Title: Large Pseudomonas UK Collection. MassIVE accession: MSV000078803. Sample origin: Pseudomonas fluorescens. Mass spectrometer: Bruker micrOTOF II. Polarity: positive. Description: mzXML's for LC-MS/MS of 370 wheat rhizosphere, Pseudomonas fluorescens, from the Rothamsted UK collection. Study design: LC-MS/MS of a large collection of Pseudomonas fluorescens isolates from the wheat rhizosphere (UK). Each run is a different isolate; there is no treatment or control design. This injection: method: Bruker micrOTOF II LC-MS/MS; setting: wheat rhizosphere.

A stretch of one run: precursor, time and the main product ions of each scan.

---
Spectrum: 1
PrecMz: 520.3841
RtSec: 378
mz_array: [520.3890, 409.2670, 408.2645, 296.1378, 279.1295, 278.1273, 251.1351, 250.1316, 232.1212, 209.1061, 208.1215, 191.0935]
intensity_array: [567, 56, 239, 236, 57, 243, 201, 999, 103, 49, 42, 107]

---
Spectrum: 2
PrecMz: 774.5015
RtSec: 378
mz_array: [774.5084, 772.4962, 771.5245, 770.5280, 715.4833, 714.4877, 712.4744, 654.4647, 607.3946, 606.3997, 605.3933, 603.3660, 602.3653, 542.3375, 334.1504, 295.1093, 289.1428, 288.1489, 286.1315, 277.0960, 260.1520, 242.1400]
intensity_array: [999, 296, 39, 46, 64, 146, 77, 66, 39, 89, 234, 55, 65, 62, 82, 64, 34, 69, 36, 33, 58, 40]

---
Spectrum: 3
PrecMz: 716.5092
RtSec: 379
mz_array: [671.4431, 670.4471, 578.5110, 577.5093, 576.4984, 575.4952, 572.4664, 571.4548, 550.4924, 549.4692, 280.2547]
intensity_array: [42, 41, 77, 286, 376, 999, 49, 42, 47, 50, 64]

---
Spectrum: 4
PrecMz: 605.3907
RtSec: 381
mz_array: [605.3977, 603.4349, 602.4326, 547.3790, 546.3770, 545.3743, 494.2719, 493.2685, 490.3034, 489.3066, 434.2486, 433.2454, 381.1436, 321.1187, 299.1378, 281.1258, 226.0642, 225.0633, 207.0516, 189.0406, 179.0560, 161.0450]
intensity_array: [999, 72, 112, 10, 60, 130, 20, 67, 21, 9, 18, 75, 8, 19, 10, 10, 13, 79, 32, 8, 15, 11]

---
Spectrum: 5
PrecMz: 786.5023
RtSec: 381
mz_array: [786.5130, 728.5128, 727.5021, 726.4896, 674.3861, 667.4677, 666.4630, 615.3699, 614.3564, 555.3373, 554.3391, 442.2105, 364.1653, 347.1608, 346.1526, 328.1463, 318.1584, 301.1477, 300.1468, 282.1357, 272.1540, 254.1397]
intensity_array: [999, 19, 77, 103, 26, 19, 51, 22, 75, 19, 54, 30, 24, 19, 106, 29, 76, 20, 95, 60, 51, 38]

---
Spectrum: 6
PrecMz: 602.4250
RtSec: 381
mz_array: [602.4325, 600.4169, 599.4095, 546.3741, 545.3719, 493.2669, 491.3080, 490.3050, 489.3051, 488.2860, 434.2409, 433.2442, 381.1403, 378.1797, 376.1642, 321.1214, 299.1326, 281.1260, 225.0626, 207.0517, 179.0532, 161.0434]
intensity_array: [999, 269, 40, 59, 192, 126, 47, 139, 29, 61, 16, 125, 15, 33, 20, 26, 21, 32, 137, 53, 30, 26]

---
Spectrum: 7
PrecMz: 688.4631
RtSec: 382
mz_array: [688.4695, 686.4512, 685.3572, 632.4382, 631.4128, 629.4415, 628.4468, 626.4332, 577.3424, 576.3398, 551.4857, 550.4802, 549.4780, 519.2872, 516.3218, 514.3086, 313.2664, 308.1349, 262.1370, 251.0789, 233.0696, 205.0700]
intensity_array: [999, 230, 79, 52, 64, 51, 125, 40, 33, 79, 57, 150, 695, 31, 111, 30, 39, 53, 34, 120, 48, 37]

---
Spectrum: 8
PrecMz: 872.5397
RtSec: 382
mz_array: [872.5498, 870.5601, 870.0513, 869.5656, 868.5798, 814.5529, 813.5513, 812.5291, 753.5220, 752.5065, 701.4007, 700.4076, 641.3854, 390.1818, 373.1667, 372.1689, 354.1561, 344.1740, 326.1639, 311.2831, 308.1587, 280.1574]
intensity_array: [999, 45, 63, 59, 40, 65, 165, 127, 50, 41, 91, 40, 49, 118, 38, 83, 68, 111, 136, 55, 74, 44]

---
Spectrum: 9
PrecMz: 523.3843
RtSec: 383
mz_array: [521.3704, 520.3682, 519.3511, 250.1311]
intensity_array: [999, 384, 473, 585]

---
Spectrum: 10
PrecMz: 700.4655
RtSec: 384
mz_array: [700.4735, 642.4592, 641.4535, 640.4489, 589.3469, 588.3415, 529.3214, 528.3207, 476.2178, 472.2591, 445.2439, 417.1917, 416.1949, 321.1435, 320.1381, 317.1609, 302.1263, 292.1440, 274.1325, 256.1215, 246.1352, 228.1237]
intensity_array: [999, 11, 53, 101, 20, 48, 45, 110, 14, 11, 13, 17, 52, 18, 84, 11, 27, 20, 43, 41, 31, 15]

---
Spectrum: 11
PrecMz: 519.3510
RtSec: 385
mz_array: [519.3574, 517.3693, 408.2324, 407.2293, 295.1023]
intensity_array: [999, 9, 32, 166, 12]

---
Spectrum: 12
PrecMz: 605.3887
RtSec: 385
mz_array: [605.3974, 603.4323, 602.4308, 546.3779, 545.3743, 519.3549, 493.2697, 491.3109, 490.3110, 474.3083, 434.2519, 433.2477, 432.2986, 363.1876, 321.1160, 320.1759, 225.0631, 207.0499]
intensity_array: [999, 177, 285, 37, 125, 43, 95, 35, 51, 28, 30, 46, 28, 37, 35, 54, 78, 34]

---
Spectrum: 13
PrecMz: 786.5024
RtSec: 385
mz_array: [786.5108, 728.5151, 727.5108, 726.4863, 675.4155, 667.4645, 666.4703, 616.3853, 615.3812, 614.3599, 593.3961, 555.3432, 554.3414, 364.1683, 346.1509, 328.1444, 318.1580, 301.1490, 300.1466, 282.1347, 272.1537, 254.1453]
intensity_array: [999, 58, 94, 125, 84, 52, 84, 43, 46, 53, 37, 40, 69, 53, 135, 47, 58, 51, 94, 55, 48, 39]

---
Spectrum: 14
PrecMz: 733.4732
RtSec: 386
mz_array: [733.4821, 731.4969, 730.5185, 674.4673, 673.4564, 622.3535, 621.3549, 562.3354, 561.3319, 519.3657, 509.2246, 450.2054, 449.1995, 337.0776, 320.1391, 279.0736]
intensity_array: [999, 274, 124, 71, 147, 46, 71, 89, 188, 50, 31, 33, 99, 32, 26, 38]

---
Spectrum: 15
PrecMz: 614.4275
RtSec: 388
mz_array: [614.4320, 504.3049, 503.3077, 502.3048, 446.2401, 428.2317, 391.1823, 390.1779]
intensity_array: [999, 12, 58, 189, 9, 11, 14, 78]

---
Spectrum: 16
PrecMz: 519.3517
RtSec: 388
mz_array: [519.3568, 517.3688, 408.2323, 407.2307, 295.1033]
intensity_array: [999, 60, 44, 143, 12]

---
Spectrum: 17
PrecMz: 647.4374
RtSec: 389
mz_array: [647.4434, 645.4382, 644.4382, 643.4366, 537.3253, 536.3168, 535.3171, 517.3069, 424.1922, 423.1879, 405.1771]
intensity_array: [999, 13, 16, 13, 13, 46, 144, 19, 6, 35, 7]

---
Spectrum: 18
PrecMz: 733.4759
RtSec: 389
mz_array: [733.4803, 731.4924, 730.5201, 675.4712, 674.4661, 673.4606, 621.3594, 619.3864, 603.3407, 563.4917, 562.3350, 561.3315, 506.2645, 450.2004, 449.2018, 337.0873, 279.0771]
intensity_array: [999, 303, 129, 25, 55, 186, 53, 24, 23, 23, 55, 129, 27, 32, 121, 23, 32]

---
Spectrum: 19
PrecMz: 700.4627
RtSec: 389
mz_array: [700.4702, 641.4464, 640.4554, 590.3792, 589.3680, 588.3448, 528.3307, 488.2885, 487.3127, 460.3012, 459.3090, 431.2440, 375.1771, 320.1328, 311.2735, 274.1312, 256.1222]
intensity_array: [999, 67, 79, 60, 278, 63, 119, 98, 54, 84, 243, 83, 54, 86, 55, 48, 63]

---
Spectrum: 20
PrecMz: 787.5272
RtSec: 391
mz_array: [787.5375, 728.5217, 727.5162, 705.5322, 676.4154, 675.4106, 615.3895, 593.4060, 546.3436, 545.3475, 346.1549, 311.2817, 305.1379, 300.1469, 277.1405]
intensity_array: [999, 49, 108, 57, 41, 62, 60, 61, 46, 49, 65, 120, 68, 59, 53]

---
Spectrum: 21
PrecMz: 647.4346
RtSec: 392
mz_array: [647.4443, 645.4453, 644.4376, 643.4325, 537.3061, 536.3167, 535.3155, 517.2957, 423.1897]
intensity_array: [999, 74, 88, 30, 29, 34, 131, 48, 32]

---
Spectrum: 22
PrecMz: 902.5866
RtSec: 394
mz_array: [902.5983, 900.5888, 899.5970, 898.6395, 846.5371, 845.5394, 843.5706, 842.5787, 839.5853, 783.5532, 782.5532, 731.4533, 730.4499, 406.1868, 388.1615, 370.1534, 360.1696, 349.1194, 342.1516, 331.1101, 314.1580, 303.1127]
intensity_array: [999, 239, 108, 58, 46, 50, 74, 146, 63, 54, 44, 41, 48, 67, 54, 42, 38, 125, 61, 96, 44, 47]

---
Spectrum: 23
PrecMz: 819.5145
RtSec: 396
mz_array: [819.5206, 817.5569, 816.5533, 815.5494, 761.4980, 760.4922, 759.4940, 757.5323, 756.5311, 699.4717, 647.3688, 645.4103, 644.4067, 587.3408, 324.1029, 323.1006, 306.0957, 305.0882, 287.0779, 283.1019, 277.0925, 259.0839]
intensity_array: [999, 253, 385, 31, 29, 57, 127, 35, 55, 27, 31, 32, 40, 47, 33, 122, 28, 97, 54, 35, 84, 102]

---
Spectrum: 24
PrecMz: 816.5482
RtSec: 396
mz_array: [816.5539, 814.5493, 813.5541, 759.4937, 757.5285, 756.5341, 754.5273, 753.5394, 703.4307, 699.4763, 647.3705, 645.4025, 644.4049, 587.3418, 362.1499, 323.1015, 316.1416, 305.0911, 293.1587, 287.0814, 277.0945, 259.0812]
intensity_array: [999, 410, 277, 184, 72, 180, 57, 57, 62, 54, 49, 110, 127, 49, 76, 211, 55, 137, 65, 111, 81, 135]

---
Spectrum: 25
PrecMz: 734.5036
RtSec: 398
mz_array: [732.4944, 731.4951, 730.5114, 674.4668, 673.4560, 623.3739, 622.3683, 621.3492, 618.3862, 561.3281, 509.2298, 492.3103, 279.0766]
intensity_array: [754, 997, 431, 189, 263, 210, 254, 999, 141, 267, 205, 161, 161]

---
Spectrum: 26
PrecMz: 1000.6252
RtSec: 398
mz_array: [1000.6307, 998.6731, 997.6627, 942.6225, 941.6236, 940.6066, 881.5911, 880.5800, 459.2328, 444.1888, 398.1877, 380.1713, 358.1869]
intensity_array: [999, 105, 107, 121, 101, 106, 53, 86, 53, 76, 105, 83, 60]

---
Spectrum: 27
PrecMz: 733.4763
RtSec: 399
mz_array: [733.4795, 731.5027, 730.5130, 675.4648, 674.4588, 673.4571, 622.3588, 621.3509, 618.3881, 617.3914, 562.3320, 561.3287, 506.2647, 505.2643, 449.2006, 353.1430, 297.0836, 279.0718, 261.0630, 251.0789, 235.0800, 233.0672]
intensity_array: [999, 75, 95, 17, 55, 86, 26, 46, 23, 17, 31, 93, 16, 20, 44, 18, 37, 100, 20, 20, 21, 16]

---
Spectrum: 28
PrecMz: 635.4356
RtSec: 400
mz_array: [635.4374, 633.4265, 632.4276, 579.3772, 524.3138, 523.3101, 522.3060, 521.2985, 411.1809, 409.1664]
intensity_array: [999, 397, 29, 16, 51, 120, 30, 88, 25, 29]

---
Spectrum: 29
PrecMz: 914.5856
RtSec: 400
mz_array: [914.5912, 912.6213, 911.6198, 856.5772, 855.5817, 854.5667, 794.5501, 742.4398, 418.1724, 400.1614, 382.1499, 372.1662, 360.1656, 355.1642, 354.1581, 344.1727, 342.1537, 336.1483, 332.1749, 326.1624, 314.1595, 308.1513]
intensity_array: [999, 41, 37, 86, 128, 149, 55, 57, 144, 111, 47, 56, 61, 35, 76, 40, 36, 36, 39, 87, 43, 39]

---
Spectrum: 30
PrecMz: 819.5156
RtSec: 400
mz_array: [819.5173, 817.5563, 816.5529, 761.4959, 760.4957, 759.4987, 757.5259, 756.5236, 701.4621, 645.4100, 644.4069, 391.2627, 379.1626, 323.1003, 305.0891, 295.1061, 293.1581, 287.0779, 283.1033, 277.0950, 265.0944, 259.0831]
intensity_array: [999, 381, 452, 46, 66, 112, 46, 59, 48, 40, 62, 60, 79, 179, 130, 52, 122, 77, 52, 113, 52, 124]

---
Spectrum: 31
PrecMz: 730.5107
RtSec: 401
mz_array: [730.5137, 728.5035, 727.5344, 674.4595, 673.4507, 621.3492, 618.3915, 617.3860, 616.3694, 562.3295, 561.3254, 506.2612, 505.2638, 449.1989, 353.1436, 297.0838, 279.0721, 261.0608, 251.0784, 233.0611, 207.0817, 189.0733]
intensity_array: [999, 332, 60, 122, 395, 135, 182, 88, 81, 55, 334, 62, 68, 136, 132, 196, 778, 91, 97, 90, 69, 66]

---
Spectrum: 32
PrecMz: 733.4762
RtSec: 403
mz_array: [733.4756, 731.5016, 730.5105, 674.4572, 673.4548, 621.3479, 618.3872, 562.3277, 561.3254, 477.3072, 449.1999, 353.1469, 297.0847, 294.1188, 289.1301, 280.0758, 279.0698, 261.0621, 251.0780, 235.0792, 233.0663, 205.0713]
intensity_array: [999, 116, 152, 49, 108, 32, 25, 28, 111, 29, 51, 34, 62, 24, 20, 26, 190, 52, 39, 19, 52, 16]

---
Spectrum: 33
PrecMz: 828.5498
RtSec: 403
mz_array: [828.5493, 826.5712, 825.5777, 771.5488, 770.5432, 769.5280, 768.5239, 718.4345, 716.4230, 658.4144, 656.4002, 598.3912, 546.2932, 544.2757, 374.1412, 334.1509, 310.1304, 306.1591, 302.1602, 288.1420, 270.1327, 260.1492]
intensity_array: [999, 51, 91, 34, 102, 99, 156, 38, 59, 101, 142, 36, 48, 42, 78, 147, 29, 54, 36, 61, 40, 37]

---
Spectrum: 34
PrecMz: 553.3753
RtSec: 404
mz_array: [553.3759, 314.1691, 313.1669, 263.1828]
intensity_array: [357, 151, 999, 45]

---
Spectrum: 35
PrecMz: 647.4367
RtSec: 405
mz_array: [647.4374, 644.4386, 643.4429, 536.3145, 535.3113, 423.1886, 406.2068, 378.2109, 322.1521, 286.1281]
intensity_array: [999, 44, 21, 48, 146, 47, 28, 35, 20, 80]

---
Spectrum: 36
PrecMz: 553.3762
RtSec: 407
mz_array: [553.3737, 315.1636, 314.1684, 313.1650, 263.1808]
intensity_array: [356, 44, 133, 999, 43]

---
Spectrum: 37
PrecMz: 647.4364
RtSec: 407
mz_array: [647.4346, 645.4250, 644.4540, 589.4195, 537.3186, 536.3152, 535.3076, 490.3456, 479.2470, 477.3000, 461.2367, 424.1838, 423.1826, 405.1716, 378.2148, 322.1465, 304.1393, 286.1281, 213.0607]
intensity_array: [999, 6, 8, 12, 25, 30, 118, 7, 8, 5, 6, 6, 26, 9, 7, 7, 8, 7, 8]

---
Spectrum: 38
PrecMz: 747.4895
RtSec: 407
mz_array: [747.4889, 745.5227, 744.5195, 743.5101, 688.4695, 687.4637, 685.5035, 684.5021, 636.3674, 635.3598, 576.3442, 575.3387, 572.3736, 515.3181, 463.2140, 460.2498, 403.1926, 269.0859, 252.0797, 251.0758, 233.0645, 205.0701]
intensity_array: [999, 91, 172, 19, 41, 80, 16, 18, 19, 32, 33, 86, 19, 19, 40, 23, 16, 42, 29, 141, 32, 34]

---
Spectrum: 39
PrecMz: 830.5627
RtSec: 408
mz_array: [830.5632, 828.5485, 826.5672, 771.5439, 770.5341, 768.5221, 718.4369, 710.5126, 659.4187, 658.4153, 656.4016, 599.3932, 598.3937, 486.2611, 337.1125, 334.1485, 316.1376, 306.1545, 295.1018, 288.1416, 277.0905, 270.1359]
intensity_array: [999, 249, 40, 73, 116, 38, 48, 39, 34, 108, 31, 30, 71, 35, 29, 87, 65, 61, 41, 75, 59, 38]

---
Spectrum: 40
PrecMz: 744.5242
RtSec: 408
mz_array: [744.5216, 742.5069, 688.4787, 687.4642, 685.5067, 684.5030, 635.3620, 632.3974, 630.3798, 627.4432, 575.3423, 573.3766, 572.3745, 515.3203, 463.2121, 460.2505, 308.1323, 305.1569, 269.0860, 251.0753, 233.0655, 205.0679]
intensity_array: [999, 441, 47, 226, 64, 111, 79, 51, 83, 52, 141, 68, 132, 91, 98, 77, 89, 45, 214, 296, 66, 48]

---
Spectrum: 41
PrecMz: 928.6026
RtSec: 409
mz_array: [928.5992, 926.6177, 925.6182, 924.6238, 870.6105, 869.5900, 868.5780, 809.5608, 808.5610, 756.4548, 696.4349, 391.1720, 390.1734, 373.1687, 372.1678, 354.1537, 345.1696, 344.1699, 327.1616, 326.1588, 308.1472, 280.1527]
intensity_array: [999, 30, 32, 27, 36, 71, 98, 38, 52, 42, 40, 28, 91, 30, 110, 40, 41, 103, 28, 131, 51, 40]

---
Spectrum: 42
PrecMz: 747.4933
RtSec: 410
mz_array: [747.5020, 745.5367, 744.5351, 688.4842, 687.4775, 685.5148, 684.5151, 635.3707, 627.4559, 576.3551, 575.3483, 572.3860, 515.3253, 463.2201, 460.2560, 403.2015, 270.0938, 269.0917, 252.0805, 251.0796, 233.0676, 205.0729]
intensity_array: [999, 154, 307, 41, 105, 22, 35, 20, 20, 22, 59, 36, 40, 25, 27, 28, 24, 108, 18, 118, 55, 26]

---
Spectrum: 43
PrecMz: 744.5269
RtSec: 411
mz_array: [744.5352, 742.5196, 688.4879, 687.4764, 685.5139, 684.5106, 635.3709, 632.4058, 630.3943, 575.3500, 573.3882, 572.3836, 518.2639, 515.3257, 463.2175, 460.2559, 308.1387, 290.1236, 269.0912, 251.0777, 233.0696, 205.0720]
intensity_array: [999, 229, 33, 119, 54, 115, 39, 53, 37, 76, 55, 125, 35, 44, 50, 63, 49, 38, 172, 125, 43, 34]

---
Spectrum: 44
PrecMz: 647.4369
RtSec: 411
mz_array: [647.4450, 645.4412, 644.4427, 589.4373, 588.4246, 587.4203, 537.3285, 536.3259, 535.3167, 497.2633, 476.3021, 475.2926, 474.2872, 423.1905, 365.1803, 363.1679, 304.1454, 211.0464]
intensity_array: [999, 10, 13, 23, 20, 77, 28, 24, 144, 18, 15, 42, 17, 61, 11, 38, 12, 31]

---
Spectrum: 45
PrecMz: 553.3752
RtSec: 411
mz_array: [551.6308, 551.4067, 550.6219, 314.1749, 313.1697, 292.2887, 264.2582]
intensity_array: [118, 51, 99, 157, 999, 162, 225]

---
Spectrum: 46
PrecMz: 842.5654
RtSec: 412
mz_array: [842.5770, 783.5562, 782.5537, 730.4450, 722.5306, 671.4279, 670.4241, 611.4020, 610.4009, 587.3468, 558.2986, 498.2726, 364.1629, 347.1575, 346.1541, 328.1421, 319.1598, 318.1587, 300.1489, 282.1354, 272.1516, 254.1429]
intensity_array: [999, 50, 88, 26, 30, 30, 66, 17, 53, 16, 30, 29, 48, 23, 108, 38, 17, 66, 55, 31, 33, 38]

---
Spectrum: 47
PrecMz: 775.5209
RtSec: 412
mz_array: [775.5303, 665.4053, 664.4100, 663.3999, 646.3929, 645.3886, 589.3268, 552.2798, 551.2731, 534.2690, 533.2636, 439.1457, 421.1345]
intensity_array: [999, 13, 58, 175, 20, 38, 13, 29, 60, 16, 50, 22, 16]

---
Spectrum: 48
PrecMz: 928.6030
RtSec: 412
mz_array: [928.6151, 924.6244, 871.6259, 870.6239, 869.6168, 868.5839, 809.5924, 757.4915, 756.4633, 696.4398, 563.3702, 451.2274, 390.1779, 372.1747, 354.1642, 349.1628, 344.1727, 336.1379, 326.1651, 321.1708, 308.1553, 280.1634]
intensity_array: [999, 85, 53, 168, 272, 105, 73, 58, 84, 80, 71, 61, 105, 123, 59, 119, 96, 51, 148, 55, 90, 50]

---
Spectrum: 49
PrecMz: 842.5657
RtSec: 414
mz_array: [784.5851, 783.5729, 782.5585, 730.4516, 723.5446, 722.5376, 671.4420, 670.4319, 610.4085, 587.3519, 558.3002, 498.2751, 364.1684, 347.1611, 346.1574, 328.1470, 318.1629, 301.1533, 300.1487, 282.1377, 272.1590, 254.1439]
intensity_array: [298, 389, 884, 277, 197, 365, 297, 541, 460, 164, 323, 353, 273, 478, 999, 239, 487, 153, 650, 316, 330, 162]

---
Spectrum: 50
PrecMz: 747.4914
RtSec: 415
mz_array: [745.5367, 744.5409, 689.4975, 688.4885, 687.4803, 685.5215, 684.5223, 661.4677, 635.3813, 632.4126, 576.3566, 575.3552, 572.3930, 464.2236, 463.2255, 381.2171, 269.0930, 252.0848, 251.0823, 233.0690, 223.0829, 205.0744]
intensity_array: [361, 574, 46, 89, 224, 54, 81, 60, 81, 44, 45, 133, 72, 47, 63, 73, 146, 102, 999, 92, 64, 110]

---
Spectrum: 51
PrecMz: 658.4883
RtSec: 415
mz_array: [656.4885, 602.4453, 601.4440, 550.3368, 549.3389, 547.3769, 546.3734, 544.3587, 490.3152, 489.3146, 437.2090, 435.2470, 434.2453, 432.2325, 403.2787, 377.1872, 265.0594, 225.0643, 207.0544, 197.0677, 189.0427, 161.0476]
intensity_array: [496, 198, 999, 135, 762, 119, 225, 100, 78, 833, 242, 50, 179, 82, 56, 396, 65, 554, 179, 63, 67, 52]

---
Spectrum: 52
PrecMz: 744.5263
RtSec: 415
mz_array: [742.5283, 687.4801, 684.5142, 682.5048, 661.4615, 633.4117, 632.4183, 575.3533, 572.4005, 463.2230, 308.1341, 269.0945, 252.0917, 251.0816, 233.0714]
intensity_array: [687, 203, 165, 141, 223, 136, 146, 166, 147, 195, 155, 168, 141, 999, 176]

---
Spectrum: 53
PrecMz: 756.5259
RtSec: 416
mz_array: [697.5353, 696.5170, 644.4167, 585.3969, 584.3954, 473.2683, 472.2621, 321.1495, 320.1442, 317.1645, 302.1254, 292.1490, 274.1327, 256.1227, 246.1403]
intensity_array: [209, 470, 247, 265, 589, 148, 352, 165, 999, 170, 183, 157, 173, 535, 145]

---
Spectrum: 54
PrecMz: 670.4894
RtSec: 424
mz_array: [670.4979, 560.3802, 559.3715, 558.3678, 447.2472, 446.2410, 428.2336, 334.1150, 316.1073]
intensity_array: [999, 12, 78, 238, 45, 173, 15, 44, 20]

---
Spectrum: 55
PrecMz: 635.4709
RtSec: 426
mz_array: [635.4800, 633.4327, 632.4467, 593.4302, 354.2166, 353.2151, 311.1672, 295.1793]
intensity_array: [999, 81, 44, 56, 53, 176, 49, 50]

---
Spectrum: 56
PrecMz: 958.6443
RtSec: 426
mz_array: [956.6433, 902.6167, 901.6030, 898.6381, 786.5116, 729.4514, 406.1715, 349.1222, 321.1273, 303.1101]
intensity_array: [999, 182, 287, 448, 331, 203, 322, 563, 174, 228]

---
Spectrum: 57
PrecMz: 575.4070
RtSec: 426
mz_array: [465.3019, 464.2965, 463.2939, 351.1662]
intensity_array: [49, 197, 999, 121]

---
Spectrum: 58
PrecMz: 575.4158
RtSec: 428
mz_array: [572.4203, 465.3101, 464.2982, 463.2981, 351.1736]
intensity_array: [83, 44, 254, 999, 129]

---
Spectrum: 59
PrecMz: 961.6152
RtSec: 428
mz_array: [959.6722, 959.1639, 958.6696, 957.6563, 902.6265, 901.6130, 899.6529, 898.6432, 841.5990, 786.5098, 726.4880, 406.1805, 388.1660, 367.1302, 350.1217, 349.1210, 331.1101, 321.1252, 304.1193, 303.1142, 296.1545, 285.1003]
intensity_array: [570, 254, 999, 81, 63, 131, 82, 63, 61, 61, 60, 79, 68, 82, 61, 425, 209, 91, 89, 234, 65, 144]

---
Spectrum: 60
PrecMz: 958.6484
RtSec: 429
mz_array: [956.6545, 902.6285, 901.6230, 900.6496, 899.6557, 898.6524, 896.6259, 789.4789, 786.5167, 726.4871, 407.1726, 406.1830, 367.1324, 360.1760, 350.1227, 349.1219, 342.1622, 331.1098, 321.1246, 303.1139, 285.0986, 257.1092]
intensity_array: [866, 353, 364, 222, 355, 491, 227, 255, 295, 235, 179, 458, 262, 214, 192, 999, 201, 537, 325, 510, 253, 174]

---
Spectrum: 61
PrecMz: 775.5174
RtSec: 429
mz_array: [773.5485, 665.4260, 664.4114, 663.4093, 607.3401, 552.2762, 551.2780, 477.2075, 391.2796]
intensity_array: [131, 182, 466, 999, 157, 212, 372, 135, 134]

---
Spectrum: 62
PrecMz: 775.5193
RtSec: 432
mz_array: [720.4727, 719.4787, 717.5287, 665.4216, 664.4160, 663.4075, 607.3415, 605.4059, 589.3448, 552.2815, 551.2806, 335.2108, 285.0921, 267.0782, 221.0717]
intensity_array: [101, 161, 329, 199, 317, 999, 125, 184, 103, 116, 340, 237, 328, 299, 179]

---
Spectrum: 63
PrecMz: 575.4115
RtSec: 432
mz_array: [573.4133, 572.4146, 571.4223, 463.2954, 351.1696]
intensity_array: [644, 835, 610, 999, 536]
